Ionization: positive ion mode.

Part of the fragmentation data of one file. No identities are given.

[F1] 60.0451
55.0550 33
57.0706 1000
58.0696 28

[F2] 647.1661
57.0706 588
71.0863 56
102.1283 1000
103.1317 43
116.0534 472
172.1167 248
355.0714 50
401.2904 46
415.1900 103
445.3168 65
489.3436 81
533.3704 96
577.3966 95
621.4226 92

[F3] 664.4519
57.0706 246
71.0863 26
85.1020 24
89.0605 29
116.0534 186
172.1166 100
184.0743 1000
185.0777 32
355.0712 23
445.3171 31
489.3435 38
533.3701 45
577.3962 45
621.4229 44

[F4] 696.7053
57.0706 290
102.1283 493
116.0534 233
172.1167 122
184.0744 1000
185.0776 35
415.1900 51
445.3168 32
489.3436 40
533.3704 47
577.3966 46
621.4226 45
665.4487 54
685.4394 72

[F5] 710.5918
57.0706 588
71.0863 56
102.1283 1000
116.0534 472
172.1167 248
355.0714 50
401.2904 46
445.3168 65
489.3436 81
533.3704 96
577.3966 95
621.4226 96
665.4487 110
685.4394 147

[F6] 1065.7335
102.1283 1000
116.0534 483
172.1167 252
415.1898 105
445.3168 66
489.3436 79
533.3708 92
577.3964 93
621.4227 94
665.4489 105
685.4398 146
709.4748 104
715.5538 109
871.5795 143

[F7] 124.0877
59.0584 32
59.9912 38
73.0473 24
74.0970 34
83.0862 29
102.1283 1000
103.1318 42
116.0534 483
117.0566 33

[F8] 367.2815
55.0549 27
57.0706 1000
69.0704 43
73.0473 42
89.0605 97
100.0766 41
116.0534 826
117.0566 35
133.0870 53
156.1394 45
172.1167 430
173.1197 45
221.0864 28
367.2827 35

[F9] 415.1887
55.0549 27
57.0706 1000
58.0701 27
59.9912 65
73.0473 42
116.0534 826
117.0566 56
172.1167 430
173.1197 45
281.0519 26
355.0717 85
367.2827 35
401.2903 77
415.1898 180

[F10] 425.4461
57.0706 1000
59.9912 65
71.0863 98
83.0862 50
85.1018 55
116.0534 826
117.0566 56
133.0870 53
156.1394 45
172.1167 430
173.1197 45
355.0717 85
401.2903 77
415.1898 180

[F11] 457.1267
57.0706 1000
59.9912 65
69.0704 43
71.0863 98
85.1018 55
116.0534 826
117.0566 56
130.1597 45
156.1394 45
172.1167 430
173.1197 45
355.0717 85
401.2903 66
415.1898 180

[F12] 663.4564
57.0706 297
89.0605 29
102.1283 507
116.0534 245
172.1167 128
184.0742 1000
185.0775 35
355.0717 25
401.2903 23
445.3168 33
489.3436 40
533.3708 47
577.3964 47
621.4227 48
